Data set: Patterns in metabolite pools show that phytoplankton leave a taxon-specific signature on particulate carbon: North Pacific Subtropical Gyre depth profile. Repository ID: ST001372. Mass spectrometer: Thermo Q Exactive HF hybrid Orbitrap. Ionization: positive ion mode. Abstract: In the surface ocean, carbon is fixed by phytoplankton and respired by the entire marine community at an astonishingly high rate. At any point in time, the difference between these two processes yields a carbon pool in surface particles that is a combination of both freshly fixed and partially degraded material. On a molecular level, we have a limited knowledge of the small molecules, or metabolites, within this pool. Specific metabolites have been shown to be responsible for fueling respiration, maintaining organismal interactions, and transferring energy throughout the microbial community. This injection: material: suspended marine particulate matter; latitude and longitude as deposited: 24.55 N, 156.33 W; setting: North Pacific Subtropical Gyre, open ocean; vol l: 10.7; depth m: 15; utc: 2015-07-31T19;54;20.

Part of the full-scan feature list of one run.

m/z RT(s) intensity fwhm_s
473.200 347 5.6e4 4
358.270 347 9.0e4 3
123.046 347 7.1e4 8
487.220 348 7.4e4 2
216.095 348 6.2e4 5
165.068 348 7.2e4 31
352.166 349 8.7e4 2
125.038 349 8.3e4 32
145.050 349 6.5e5 1
95.050 349 6.4e5 3
113.060 349 5.2e5 1
113.024 349 4.4e5 1
126.055 349 4.2e5 1
123.056 349 3.6e5 1
141.047 349 3.5e5 1
143.034 349 3.4e5 3
110.061 349 2.3e5 1
130.086 349 1.8e5 1
125.060 349 1.6e5 1
96.045 349 1.6e5 1
479.179 349 1.5e5 2
98.061 349 1.5e5 1
143.070 349 1.4e5 1
124.040 349 1.4e5 1
101.060 349 1.2e5 1
112.076 349 1.1e5 1
128.071 349 1.1e5 1
231.116 349 1.0e5 1
142.050 349 9.5e4 2
150.085 349 9.0e4 1
114.055 349 8.9e4 1
153.055 349 8.4e4 2
139.075 349 8.3e4 1
137.060 349 7.9e4 1
186.076 349 7.6e4 1
155.070 349 7.0e4 1
180.096 349 7.0e4 2
138.055 349 6.3e4 1
169.086 349 6.1e4 1
132.102 349 5.8e4 3
200.147 349 5.2e5 30
240.150 349 7.5e4 3
703.840 350 8.6e4 3
189.055 350 6.2e4 4
449.901 351 8.5e4 3
181.122 352 7.4e4 5
156.991 352 1.6e5 41
94.547 352 1.2e5 6
244.191 352 5.6e4 3
199.133 352 7.1e4 5
111.021 353 3.2e5 2
522.292 353 5.2e4 6
115.039 353 5.7e5 2
95.050 353 5.0e5 4
99.045 353 4.8e5 1
145.050 353 3.8e5 1
126.055 353 1.5e5 1
113.024 353 1.3e5 1
143.034 353 9.0e4 1
110.060 353 6.2e4 2
123.046 354 6.3e4 2
297.189 354 1.9e5 4
384.192 354 6.9e4 3
141.047 355 2.7e5 3
129.055 355 1.2e5 1
714.347 356 5.5e4 3
111.021 356 3.0e5 2
197.154 356 1.0e5 4
143.034 356 7.3e4 2
442.259 356 3.9e5 3
552.302 357 1.3e5 9
625.860 357 5.3e4 2
185.558 357 7.8e4 4
489.234 357 6.3e4 7
197.066 357 6.2e4 4
209.081 358 3.1e5 4
533.070 358 1.6e5 3
531.073 358 1.4e5 3
232.097 358 1.1e5 4
123.046 358 7.1e4 9
453.344 358 5.7e4 2
520.246 358 5.9e4 4
514.287 359 4.8e5 4
127.039 359 4.0e5 3
111.044 359 1.2e5 1
145.050 359 7.0e4 3
542.318 359 6.9e4 4
129.055 359 6.8e4 1
109.029 359 6.1e4 2
115.039 359 5.2e4 2
519.242 359 2.1e5 4
497.260 359 1.4e5 4
216.096 359 5.9e4 8
111.021 360 3.1e5 4
188.564 361 1.3e5 17
352.166 362 7.8e4 2
434.154 362 6.6e4 4
623.299 362 5.9e4 2
94.546 363 9.7e4 15
216.096 363 5.6e4 4
